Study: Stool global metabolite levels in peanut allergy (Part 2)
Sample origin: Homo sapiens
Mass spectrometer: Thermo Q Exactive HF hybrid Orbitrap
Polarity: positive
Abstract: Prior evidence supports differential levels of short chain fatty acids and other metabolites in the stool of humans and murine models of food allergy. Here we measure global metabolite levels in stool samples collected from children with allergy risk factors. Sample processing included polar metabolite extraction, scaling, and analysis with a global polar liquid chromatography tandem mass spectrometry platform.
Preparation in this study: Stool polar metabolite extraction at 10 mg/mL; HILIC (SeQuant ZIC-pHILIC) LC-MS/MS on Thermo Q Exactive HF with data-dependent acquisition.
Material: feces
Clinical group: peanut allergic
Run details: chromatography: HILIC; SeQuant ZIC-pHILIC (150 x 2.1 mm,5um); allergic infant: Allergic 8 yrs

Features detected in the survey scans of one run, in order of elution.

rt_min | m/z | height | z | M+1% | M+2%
6.28 | 189.0275 | 4.0e5 | - | - | -
6.28 | 230.1217 | 2.8e5 | - | - | -
6.28 | 266.1499 | 2.2e5 | - | - | -
6.28 | 205.1009 | 2.1e5 | - | - | -
6.28 | 261.1650 | 1.6e5 | - | - | -
6.28 | 180.1598 | 1.3e5 | - | - | -
6.28 | 130.0865 | 1.0e5 | - | - | -
6.30 | 156.0659 | 6.8e5 | - | - | -
6.30 | 220.0584 | 3.6e5 | - | - | -
6.30 | 171.1495 | 3.1e5 | - | - | -
6.30 | 247.1120 | 2.5e5 | - | - | -
6.30 | 247.1098 | 2.4e5 | - | - | -
6.30 | 225.1229 | 1.7e5 | - | - | -
6.30 | 167.0058 | 1.7e5 | - | - | -
6.30 | 248.1143 | 1.4e5 | - | - | -
6.30 | 258.1098 | 1.4e5 | - | - | -
6.30 | 211.1336 | 1.2e5 | - | - | -
6.30 | 86.0970 | 1.1e5 | - | - | -
6.30 | 197.1286 | 9.9e4 | - | - | -
6.32 | 220.1789 | 2.1e5 | - | - | -
6.32 | 408.2319 | 2.0e5 | - | - | -
6.32 | 310.1776 | 1.2e5 | - | - | -
6.32 | 434.2475 | 1.1e5 | - | - | -
6.34 | 157.0613 | 4.1e5 | - | - | -
6.34 | 172.0608 | 3.4e5 | - | - | -
6.34 | 214.0690 | 3.1e5 | - | - | -
6.34 | 116.0535 | 1.9e5 | - | - | -
6.34 | 461.2131 | 1.4e5 | - | - | -
6.34 | 211.0971 | 1.3e5 | - | - | -
6.34 | 226.1083 | 1.2e5 | - | - | -
6.34 | 438.2470 | 1.0e5 | - | - | -
6.36 | 328.1403 | 6.1e5 | - | - | -
6.36 | 223.1077 | 5.4e5 | 1 | 13 | -
6.36 | 204.1235 | 4.1e5 | - | - | -
6.36 | 245.0946 | 2.5e5 | - | - | -
6.36 | 241.1170 | 2.4e5 | - | - | -
6.36 | 214.1078 | 2.2e5 | - | - | -
6.36 | 184.0975 | 2.1e5 | - | - | -
6.36 | 461.2075 | 2.0e5 | - | - | -
6.36 | 243.1350 | 2.0e5 | - | - | -
6.36 | 282.1439 | 2.0e5 | - | - | -
6.36 | 158.1178 | 1.6e5 | - | - | -
6.36 | 347.1793 | 1.6e5 | - | - | -
6.36 | 226.1275 | 1.5e5 | - | - | -
6.36 | 269.1141 | 1.5e5 | - | - | -
6.36 | 438.2422 | 1.2e5 | - | - | -
6.36 | 162.0954 | 1.2e5 | - | - | -
6.36 | 169.0974 | 1.0e5 | - | - | -
6.39 | 234.1338 | 3.9e5 | - | - | -
6.39 | 219.0884 | 2.8e5 | - | - | -
6.39 | 150.1128 | 2.4e5 | - | - | -
6.39 | 277.1196 | 2.1e5 | - | - | -
6.39 | 208.1185 | 1.9e5 | - | - | -
6.39 | 192.0868 | 1.8e5 | - | - | -
6.39 | 268.1263 | 1.6e5 | - | - | -
6.39 | 226.2280 | 1.3e5 | - | - | -
6.39 | 129.0551 | 1.1e5 | - | - | -
6.39 | 184.0607 | 1.1e5 | - | - | -
6.39 | 286.1773 | 1.1e5 | - | - | -
6.41 | 246.1454 | 6.3e5 | 1 | 14 | -
6.41 | 312.1932 | 1.8e5 | - | - | -
6.41 | 229.0980 | 1.8e5 | - | - | -
6.41 | 290.1723 | 1.6e5 | - | - | -
6.41 | 310.1743 | 1.4e5 | - | - | -
6.41 | 233.1133 | 1.4e5 | - | - | -
6.41 | 337.1416 | 1.4e5 | - | - | -
6.41 | 126.0554 | 1.1e5 | - | - | -
6.41 | 270.0959 | 1.1e5 | - | - | -
6.43 | 245.0964 | 3.5e5 | - | - | -
6.43 | 137.0653 | 3.1e5 | - | - | -
6.43 | 312.1898 | 1.9e5 | - | - | -
6.43 | 216.1234 | 1.7e5 | - | - | -
6.43 | 347.1829 | 1.6e5 | - | - | -
6.43 | 225.1244 | 1.5e5 | - | - | -
6.43 | 220.0817 | 1.2e5 | - | - | -
6.43 | 226.0717 | 1.2e5 | - | - | -
6.43 | 130.0867 | 1.1e5 | - | - | -
6.45 | 264.0889 | 2.5e5 | - | - | -
6.45 | 146.0606 | 1.8e5 | - | - | -
6.45 | 226.0696 | 1.5e5 | - | - | -
6.45 | 268.1191 | 1.2e5 | - | - | -
6.45 | 260.0930 | 1.2e5 | - | - | -
6.45 | 164.0673 | 1.1e5 | - | - | -
6.47 | 231.1131 | 5.6e5 | - | - | -
6.47 | 230.0484 | 5.3e5 | - | - | -
6.47 | 259.1299 | 2.3e5 | - | - | -
6.47 | 268.1283 | 1.9e5 | - | - | -
6.47 | 152.1285 | 1.6e5 | - | - | -
6.47 | 129.0552 | 1.6e5 | - | - | -
6.47 | 208.0611 | 1.5e5 | - | - | -
6.47 | 277.1230 | 1.5e5 | - | - | -
6.47 | 142.0617 | 1.5e5 | - | - | -
6.47 | 216.0873 | 1.5e5 | - | - | -
6.47 | 227.1273 | 1.4e5 | - | - | -
6.47 | 226.1295 | 1.4e5 | - | - | -
6.47 | 193.0977 | 1.3e5 | - | - | -
6.47 | 126.0666 | 1.3e5 | - | - | -
6.47 | 224.0927 | 1.2e5 | - | - | -
6.47 | 173.1287 | 1.0e5 | - | - | -
6.50 | 283.1050 | 4.2e5 | 1 | 22 | -
6.50 | 128.0710 | 3.1e5 | - | - | -
6.50 | 250.1276 | 3.1e5 | - | - | -
6.50 | 188.1286 | 2.9e5 | - | - | -
6.50 | 231.0834 | 1.6e5 | - | - | -
6.50 | 275.0738 | 1.6e5 | - | - | -
6.50 | 198.0766 | 1.5e5 | - | - | -
6.50 | 288.1130 | 1.4e5 | - | - | -
6.50 | 231.1696 | 1.3e5 | - | - | -
6.50 | 242.1127 | 1.1e5 | - | - | -
6.52 | 230.1032 | 2.3e5 | - | - | -
6.52 | 131.0708 | 1.9e5 | - | - | -
6.52 | 268.1165 | 1.5e5 | - | - | -
6.52 | 252.1586 | 1.1e5 | - | - | -
6.54 | 146.9807 | 3.9e5 | - | - | -
6.54 | 220.1380 | 2.1e5 | - | - | -
6.54 | 227.1288 | 1.2e5 | - | - | -
6.54 | 209.1173 | 1.1e5 | - | - | -
6.54 | 288.1156 | 1.1e5 | - | - | -
6.54 | 112.0399 | 1.0e5 | - | - | -
6.56 | 244.1535 | 6.5e5 | 1 | 11 | -
6.56 | 147.0657 | 3.5e5 | - | - | -
6.56 | 237.0838 | 3.2e5 | - | - | -
6.56 | 168.1021 | 3.1e5 | - | - | -
6.56 | 264.0913 | 2.9e5 | - | - | -
6.56 | 139.0183 | 2.1e5 | - | - | -
6.56 | 128.0711 | 2.1e5 | - | - | -
6.56 | 204.0872 | 1.9e5 | - | - | -
6.56 | 277.1199 | 1.9e5 | - | - | -
6.56 | 216.1237 | 1.9e5 | - | - | -
6.56 | 187.0582 | 1.6e5 | - | - | -
6.56 | 129.0552 | 1.5e5 | - | - | -
6.56 | 292.1197 | 1.4e5 | - | - | -
6.56 | 260.0904 | 1.3e5 | - | - | -
6.56 | 231.1350 | 1.2e5 | - | - | -
6.56 | 191.1068 | 1.1e5 | - | - | -
6.56 | 126.0557 | 9.9e4 | - | - | -
6.56 | 193.0981 | 9.9e4 | - | - | -
6.59 | 244.1552 | 5.1e5 | 1 | 13 | -
6.59 | 237.0860 | 4.0e5 | - | - | -
6.59 | 253.0921 | 3.5e5 | 1 | 10 | -
6.59 | 249.1255 | 2.2e5 | - | - | -
6.59 | 231.0850 | 1.5e5 | - | - | -
6.59 | 271.1300 | 1.3e5 | - | - | -
6.59 | 249.1110 | 1.1e5 | - | - | -
6.59 | 252.1607 | 1.0e5 | - | - | -
6.59 | 198.0766 | 9.8e4 | - | - | -
6.61 | 168.0657 | 5.9e5 | - | - | -
6.61 | 174.1128 | 5.4e5 | - | - | -
6.61 | 322.1482 | 5.2e5 | 1 | 15 | -
6.61 | 167.0698 | 4.3e5 | - | - | -
6.61 | 197.0925 | 4.1e5 | - | - | -
6.61 | 253.0942 | 4.1e5 | 1 | 9 | -
6.61 | 188.1285 | 3.4e5 | - | - | -
6.61 | 231.1131 | 2.8e5 | - | - | -
6.61 | 249.1278 | 2.7e5 | - | - | -
6.61 | 275.0763 | 2.3e5 | - | - | -
6.61 | 231.1711 | 1.9e5 | - | - | -
6.61 | 292.1226 | 1.8e5 | - | - | -
6.61 | 88.0763 | 1.6e5 | - | - | -
6.61 | 100.1127 | 1.5e5 | - | - | -
6.61 | 188.0544 | 1.4e5 | - | - | -
6.61 | 254.1400 | 1.4e5 | - | - | -
6.61 | 187.0584 | 1.3e5 | - | - | -
6.61 | 267.1689 | 1.2e5 | - | - | -
6.61 | 178.1079 | 1.1e5 | - | - | -
6.61 | 129.0661 | 1.0e5 | - | - | -
6.61 | 181.1228 | 1.0e5 | - | - | -
6.61 | 115.0636 | 1.0e5 | - | - | -
6.61 | 168.0327 | 9.8e4 | - | - | -
6.61 | 182.1028 | 9.8e4 | - | - | -
6.64 | 322.1509 | 4.5e5 | 1 | 17 | -
6.64 | 213.0876 | 1.3e5 | - | - | -
6.64 | 324.1095 | 1.1e5 | - | - | -
6.66 | 154.0867 | 2.1e5 | - | - | -
6.66 | 280.1391 | 1.0e5 | - | - | -
6.68 | 190.1270 | 4.8e5 | - | - | -
6.68 | 114.0444 | 1.6e5 | - | - | -
6.68 | 188.0552 | 1.5e5 | - | - | -
6.68 | 232.1540 | 9.9e4 | - | - | -
6.70 | 234.1340 | 4.1e5 | - | - | -
6.70 | 194.0850 | 3.4e5 | - | - | -
6.70 | 231.1141 | 2.2e5 | - | - | -
6.70 | 271.1273 | 1.4e5 | - | - | -
6.70 | 290.1226 | 1.0e5 | - | - | -
6.73 | 135.1020 | 4.2e5 | - | - | -
6.73 | 173.0925 | 4.0e5 | - | - | -
6.73 | 166.1108 | 2.2e5 | - | - | -
6.73 | 161.0813 | 1.6e5 | - | - | -
6.73 | 101.0715 | 1.4e5 | - | - | -
6.73 | 113.0351 | 1.1e5 | - | - | -
6.76 | 186.0769 | 2.9e5 | - | - | -
6.76 | 170.0927 | 1.5e5 | - | - | -
6.76 | 356.1321 | 1.1e5 | - | - | -
6.76 | 147.0656 | 1.1e5 | - | - | -
6.76 | 209.1175 | 1.1e5 | - | - | -
6.76 | 111.0561 | 1.0e5 | - | - | -
6.76 | 211.0695 | 9.9e4 | - | - | -
6.78 | 185.1110 | 6.1e5 | - | - | -
6.78 | 114.0916 | 5.3e5 | - | - | -
6.78 | 100.0763 | 4.0e5 | - | - | -
